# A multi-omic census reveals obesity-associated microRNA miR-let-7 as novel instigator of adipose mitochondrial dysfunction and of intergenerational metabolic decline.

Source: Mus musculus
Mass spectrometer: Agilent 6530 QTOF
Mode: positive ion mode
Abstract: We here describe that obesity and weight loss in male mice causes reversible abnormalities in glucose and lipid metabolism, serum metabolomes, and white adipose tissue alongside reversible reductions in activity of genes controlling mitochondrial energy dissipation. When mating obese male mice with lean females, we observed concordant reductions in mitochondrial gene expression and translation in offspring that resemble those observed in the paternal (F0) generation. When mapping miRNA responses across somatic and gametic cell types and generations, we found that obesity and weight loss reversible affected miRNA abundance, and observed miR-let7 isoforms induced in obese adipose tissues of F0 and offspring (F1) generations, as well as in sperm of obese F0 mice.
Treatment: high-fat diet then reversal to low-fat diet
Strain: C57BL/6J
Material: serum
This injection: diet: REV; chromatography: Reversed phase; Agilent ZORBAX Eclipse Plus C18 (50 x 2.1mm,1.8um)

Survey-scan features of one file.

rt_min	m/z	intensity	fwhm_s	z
3.84	232.155	5.0e4	2	1
3.84	248.096	4.8e3	2	-
3.85	279.134	5.2e3	3	1
3.87	122.055	1.2e4	120	-
3.87	101.079	5.5e3	10	-
3.89	232.155	2.7e5	2	1
3.91	100.076	8.0e4	11	-
3.92	521.223	1.3e4	2	2
3.93	407.168	7.7e4	2	1
3.93	429.150	3.8e4	2	1
3.93	451.132	7.2e3	2	1
3.93	146.118	5.1e3	2	-
3.94	346.148	1.4e4	2	1
3.94	140.068	4.9e3	4	1
3.95	618.310	1.3e4	2	1
3.95	275.111	1.2e4	2	1
3.95	324.165	4.4e3	2	1
3.95	367.150	1.9e4	3	1
3.95	187.088	1.2e4	2	-
3.95	288.192	9.0e3	2	1
3.96	89.508	6.7e3	31	-
3.98	261.132	4.5e5	2	1
3.98	239.150	3.5e5	2	1
3.98	256.176	1.6e5	2	1
3.98	277.105	2.7e4	2	1
4.00	245.099	6.1e3	2	-
4.01	275.111	2.2e5	2	1
4.01	253.129	6.9e4	2	1
4.01	270.155	6.2e4	2	1
4.01	297.092	1.1e4	2	-
4.01	549.214	1.0e4	1	-
4.02	291.084	2.5e4	2	1
4.02	527.589	4.9e3	2	3
4.02	790.881	4.8e3	2	2
4.02	457.218	1.4e4	2	1
4.02	243.054	1.1e4	1	-
4.02	495.159	7.1e3	1	1
4.02	667.195	6.3e3	1	1
4.02	653.633	4.7e3	3	3
4.03	205.098	1.8e6	2	1
4.03	188.071	6.5e5	2	1
4.03	451.194	4.9e4	2	1
4.03	409.187	4.4e4	2	1
4.03	146.060	2.9e4	2	1
4.03	159.092	2.7e4	2	-
4.03	132.082	1.8e4	2	-
4.03	144.080	1.6e4	2	-
4.03	227.080	1.2e4	2	1
4.03	130.065	1.2e4	2	1
4.03	118.068	1.2e4	1	-
4.03	489.149	8.8e3	2	1
4.03	979.945	7.4e3	2	2
4.03	170.061	5.9e3	2	1
4.03	653.965	5.5e3	3	3
4.03	142.065	5.3e3	1	-
4.03	443.239	4.8e3	2	-
4.03	117.061	4.3e3	2	-
4.03	473.176	7.3e4	2	1
4.04	898.920	2.3e5	2	2
4.04	599.617	2.3e5	2	3
4.04	909.910	1.3e4	2	2
4.04	925.879	7.5e3	3	2
4.05	289.091	7.3e3	3	-
4.05	617.589	6.2e3	2	3
4.06	487.157	5.2e3	2	1
4.07	914.504	5.9e3	2	1
4.07	565.934	1.2e4	2	3
4.07	457.757	8.4e3	2	2
4.07	848.394	7.2e3	2	2
4.08	261.145	5.7e4	2	1
4.08	390.174	5.5e3	2	1
4.09	344.212	6.6e3	2	2
4.09	687.413	4.7e3	2	1
4.09	118.086	4.4e3	3	-
4.09	890.323	1.1e4	3	1
4.10	849.345	3.5e4	2	2
4.10	889.321	2.4e4	2	2
4.10	900.316	1.3e4	2	2
4.10	611.190	5.5e3	2	3
4.10	916.282	4.8e3	2	2
4.10	367.150	1.5e4	2	-
4.11	495.221	4.6e4	2	1
4.11	517.203	4.3e4	2	1
4.11	283.176	1.3e5	2	1
4.12	300.203	2.6e5	2	1
4.12	305.158	2.5e5	2	1
4.12	321.132	1.9e4	2	1
4.12	318.169	1.6e4	2	3
4.12	476.749	9.9e3	2	2
4.14	196.097	4.8e3	1	-
4.15	319.137	2.0e5	2	1
4.15	314.182	1.3e5	2	1
4.15	297.155	4.6e4	2	1
4.15	335.110	1.7e4	2	1
4.15	341.119	1.3e4	3	1
4.16	407.160	5.5e3	2	-
4.16	284.174	4.4e3	2	-
4.16	289.126	9.5e3	2	-
4.16	559.293	6.1e3	2	-
4.17	559.492	5.0e3	3	-
4.18	209.138	6.1e3	2	-
4.18	89.508	5.9e3	12	-
4.19	561.228	4.2e4	2	1
4.19	539.247	4.1e4	2	1
4.19	556.273	2.0e4	2	1
4.19	231.121	7.1e3	2	-
4.19	583.210	4.5e3	2	1
4.19	295.130	1.9e4	2	1
4.19	262.202	7.1e3	2	-
4.21	232.096	1.2e4	2	1
4.22	344.229	2.6e5	2	1
4.22	349.184	1.1e5	2	1
4.22	327.202	4.4e4	2	1
4.22	318.201	2.4e4	2	-
4.22	365.158	1.4e4	2	-
4.22	210.113	1.3e4	2	1
4.22	901.895	9.3e3	2	2
4.22	192.069	5.2e3	2	-
4.23	114.089	5.1e3	2	-
4.23	319.201	4.6e3	2	-
4.23	712.833	5.4e3	2	2
4.24	565.556	4.7e3	3	3
4.24	820.870	2.7e5	2	2
4.24	831.859	2.4e4	2	2
4.24	547.582	1.1e4	2	3
4.24	498.254	6.6e3	2	1
4.25	476.272	3.0e4	2	1
4.25	782.284	6.2e3	3	2
4.25	771.294	4.1e4	2	2
4.25	605.255	2.5e4	2	1
4.25	583.273	1.6e4	2	1
4.25	600.299	1.4e4	2	1
4.25	634.340	5.0e3	2	1
4.25	811.271	4.9e3	3	2
4.26	838.231	8.7e3	3	2
4.26	547.309	5.7e3	2	-
4.26	823.255	4.8e3	3	2
4.26	748.398	4.5e3	3	2
4.26	358.208	1.0e5	2	1
4.26	363.163	9.5e4	2	1
4.26	341.181	1.5e4	2	1
4.26	729.369	1.2e4	2	2
4.26	379.137	9.9e3	2	-
4.27	278.197	4.6e3	2	1
4.27	333.153	5.9e3	2	1
4.27	328.196	5.7e3	2	1
4.28	246.172	1.6e4	2	1
4.28	770.344	1.3e4	2	2
4.29	577.765	1.4e4	2	2
4.29	317.121	6.9e3	2	1
4.29	838.447	5.7e3	2	1
4.29	130.159	1.9e4	4	1
4.29	276.128	8.3e3	2	-
4.29	594.824	6.2e3	2	2
4.29	419.729	6.1e3	2	2
4.30	217.098	2.4e4	2	1
4.30	595.073	8.3e3	2	-
4.30	792.759	5.7e3	2	3
4.30	595.069	8.0e3	3	-
4.31	388.255	1.4e5	2	1
4.31	393.210	4.5e4	2	1
4.31	649.281	1.6e4	2	1
4.31	371.228	1.4e4	2	-
4.31	627.298	1.4e4	2	1
4.31	409.183	6.1e3	2	-
4.31	644.325	1.3e4	2	1
4.33	270.192	1.2e4	2	1
4.33	275.147	1.0e4	2	-
4.33	253.165	7.0e3	2	-
4.34	334.141	4.7e3	2	1
4.35	402.234	9.0e4	2	1
4.35	407.189	4.8e4	2	1
4.35	423.163	7.3e3	2	1
4.35	260.090	2.7e4	3	-
4.35	220.098	1.9e4	2	1
4.35	429.171	1.0e4	2	1
4.35	497.190	8.8e3	2	1
4.35	385.208	6.8e3	2	-
4.36	347.157	7.9e3	2	2
4.36	336.167	4.8e3	2	2
4.36	688.351	8.1e3	2	1
4.36	693.307	7.2e3	2	1
4.36	671.324	5.2e3	2	1
4.37	372.223	7.5e3	2	-
4.37	860.435	4.9e3	2	1
4.38	432.281	7.1e4	2	1
4.38	166.087	1.0e4	2	1
4.38	141.959	6.3e3	32	-
4.38	437.236	2.1e4	2	1
4.38	308.033	1.6e4	2	-
4.38	330.014	8.6e3	2	-
4.38	415.254	5.5e3	2	-
4.39	361.147	6.9e3	2	1
4.40	160.133	1.4e4	2	1
4.41	122.060	4.8e4	2	1
4.41	369.172	6.4e3	2	2
4.41	366.693	6.3e3	2	2
4.41	535.608	4.8e3	2	3
4.42	802.904	2.0e4	2	2
4.42	446.260	4.5e4	2	1
4.42	451.215	2.0e4	2	1
4.42	275.101	8.1e3	2	-
4.42	473.196	4.5e3	2	-
4.43	314.218	7.6e3	2	-
4.43	149.024	6.0e3	2	-
4.45	476.307	3.7e4	2	1
4.45	481.261	1.0e4	2	1
4.45	416.249	6.2e3	2	1
4.45	388.707	5.9e3	2	-
4.45	391.184	5.0e3	2	2
4.46	215.126	4.8e4	4	1
4.46	193.144	2.0e4	4	-
4.47	400.217	4.9e3	2	1
4.48	405.173	4.4e3	2	-
4.48	490.286	2.1e4	2	1
4.48	495.241	8.5e3	2	1
4.48	883.285	5.6e3	3	3
4.49	223.154	4.5e3	2	-
4.50	180.066	6.4e3	2	1
4.50	525.290	5.5e3	3	1
4.50	520.333	2.1e4	2	1
4.50	279.170	6.7e3	2	1
4.52	298.164	5.1e3	2	-
4.54	534.312	9.5e3	2	1
4.55	564.358	1.2e4	2	-
4.55	569.314	4.7e3	2	1
4.56	977.493	6.9e3	3	1
4.56	977.243	6.9e3	2	2
4.57	754.523	1.3e4	2	3
4.57	905.226	1.1e4	3	1
4.57	754.357	8.5e3	3	3
4.57	905.029	8.3e3	3	1
4.58	210.111	1.3e4	2	1
4.58	905.429	9.5e3	3	-
4.58	905.630	8.0e3	3	-
4.58	170.118	4.8e3	2	-
4.58	905.827	4.8e3	2	-
4.59	271.117	5.1e3	3	-
4.60	608.384	8.0e3	2	1
4.61	285.051	1.0e4	2	-
4.61	263.069	4.2e4	2	1
4.61	226.106	6.2e3	3	1
4.64	652.412	4.8e3	2	1
4.66	941.458	6.3e3	2	2
4.67	260.186	4.0e4	2	1
4.67	427.198	1.2e4	2	1
4.67	137.132	4.4e3	3	-
4.68	194.082	1.3e4	2	-
4.70	174.113	8.2e3	2	1
4.71	226.144	5.9e3	2	-
4.72	474.288	4.8e3	2	2
4.72	800.852	4.4e3	2	2
4.73	312.143	1.6e4	2	1
4.73	290.159	5.8e3	2	-
4.79	351.060	5.3e3	4	1
4.79	307.095	4.1e5	2	1
4.79	329.077	1.4e5	3	1
4.79	613.181	1.3e5	2	1
4.79	635.162	7.8e4	2	1
4.79	657.145	3.8e4	2	1
4.79	651.131	1.0e4	2	1
4.79	667.100	9.5e3	2	1
4.79	361.014	7.9e3	3	1
4.79	673.118	6.0e3	2	1
4.79	181.011	5.1e3	3	2
4.80	345.049	1.4e4	3	1
4.80	973.184	6.6e3	2	1
4.80	304.191	2.2e4	2	1
4.81	296.149	6.2e3	2	-
4.83	811.403	1.7e4	2	1
4.83	833.383	5.6e3	2	1
4.83	933.461	2.0e5	2	2
4.83	622.644	5.8e4	2	3
4.83	944.450	4.8e4	2	2
4.83	955.443	7.7e3	2	2
4.83	640.616	6.0e3	2	3
4.83	952.436	6.0e3	2	2
4.84	629.969	4.6e3	2	3
4.86	285.132	7.6e3	2	1
4.86	983.992	5.0e3	2	-
4.87	983.489	1.1e4	2	1
4.87	983.612	5.5e3	2	-
4.87	983.759	4.4e3	3	-
4.88	983.338	4.5e3	3	-
4.88	983.195	4.5e3	4	-
4.88	376.139	8.3e3	2	1
4.88	417.129	6.5e3	2	-
4.89	981.193	5.2e3	3	-
4.90	981.043	1.1e4	2	-
4.90	980.905	8.5e3	1	-
4.90	373.103	3.7e4	5	1
4.90	981.320	5.6e3	2	-
4.92	351.121	7.4e4	3	1
4.92	701.231	5.8e3	2	1
5.00	439.111	6.6e3	4	1
5.01	395.148	3.6e5	2	1
5.01	417.130	2.7e5	3	1
5.01	833.249	2.6e4	2	1
5.01	789.285	2.0e4	2	1
5.01	433.103	1.8e4	3	1
5.01	849.222	4.4e3	2	1
5.01	811.267	4.4e3	2	1
5.03	845.387	1.3e4	2	1
5.07	483.137	8.7e3	3	1
5.09	439.174	4.5e5	2	1
5.09	461.156	2.7e5	3	1
5.09	477.128	2.3e4	3	1
5.09	921.301	1.9e4	2	1
5.10	308.150	7.7e3	2	1
5.10	330.132	4.9e3	2	-
5.15	483.200	2.8e5	2	1
5.15	505.182	1.9e5	3	1
5.15	521.155	1.7e4	3	1
5.20	527.227	3.5e5	2	1
5.20	549.208	1.9e5	3	1
5.20	544.252	3.8e4	2	1
5.20	565.180	2.0e4	3	1
5.24	571.252	2.0e5	2	1
5.24	593.235	1.3e5	2	1
5.24	588.279	9.5e4	2	1
5.24	609.207	1.4e4	2	1
5.25	615.216	3.2e4	2	-
5.28	632.305	8.2e4	2	1
5.28	637.260	8.1e4	2	1
5.28	615.277	7.7e4	2	1
5.28	659.242	1.9e4	2	1
5.28	653.232	9.4e3	2	1
5.28	207.159	2.8e4	2	1
5.28	229.141	1.3e4	2	1
5.28	224.186	9.8e3	2	1
5.31	659.303	3.2e4	2	1
5.31	676.331	5.5e4	2	1
5.31	681.287	4.9e4	2	1
5.31	697.260	4.8e3	2	1
5.33	703.326	1.2e4	3	-
5.34	720.356	2.9e4	2	1
5.34	725.312	2.2e4	2	1
5.34	704.328	4.9e3	2	1
5.36	764.383	9.9e3	2	1
5.36	769.338	8.0e3	2	1
5.37	183.101	7.9e3	2	1
5.37	205.083	4.8e3	2	-
5.41	100.076	5.2e3	7	-
5.44	244.155	2.1e5	2	1
5.44	227.128	2.1e5	2	1
5.44	249.110	1.4e5	3	1
5.44	121.057	3.1e4	2	-
5.44	265.084	1.5e4	3	1
5.44	165.091	1.2e4	2	1
5.44	133.085	5.1e3	2	-
5.48	191.070	3.8e4	2	1
5.48	209.082	1.8e4	2	-
5.49	271.155	3.7e5	2	1
5.49	288.181	3.6e5	2	1
5.49	293.136	2.9e5	2	1
5.49	309.110	2.2e4	2	1
5.49	77.039	5.5e3	7	1
5.53	353.136	3.0e4	2	1
5.53	332.208	6.7e5	2	1
5.53	337.163	3.5e5	2	1
5.53	315.181	2.2e5	2	1
5.55	381.189	2.7e5	2	1
5.55	397.162	2.7e4	2	1
5.55	623.245	5.6e3	2	1
5.55	302.160	4.4e3	2	-
5.56	376.234	6.6e5	2	1
5.56	359.207	1.0e5	2	1
5.58	420.261	5.8e5	2	1
5.58	425.215	1.5e5	2	1
5.58	403.233	5.6e4	2	1
5.58	441.189	2.7e4	2	1
5.59	464.286	3.7e5	2	1
5.59	469.241	7.8e4	2	1
5.59	447.259	2.4e4	2	1
5.59	485.215	2.0e4	2	1
5.60	513.266	4.2e4	2	1
5.60	529.241	1.3e4	2	1
5.60	491.283	9.7e3	2	1
5.61	508.312	2.0e5	2	1
5.61	557.293	1.9e4	2	1
5.61	573.266	5.6e3	2	1
5.62	552.338	8.6e4	2	1
5.63	596.364	3.2e4	2	1
5.63	601.318	7.1e3	2	1
5.63	640.389	9.8e3	2	1
5.64	244.191	9.7e3	2	1
5.64	226.180	5.2e3	2	1
5.64	266.173	6.2e3	2	-
5.64	293.136	6.0e3	6	1
5.70	406.201	4.6e3	3	-
5.70	274.274	2.3e4	2	1
5.73	175.075	7.5e3	2	1
5.73	193.086	5.5e3	2	-
5.88	365.277	9.4e3	2	-
5.88	343.296	8.5e3	2	1
5.90	228.269	5.5e4	2	1
5.92	256.300	2.7e4	2	1
5.92	616.177	8.7e3	3	1
5.98	559.170	5.0e3	4	1
6.01	404.228	7.1e3	2	-
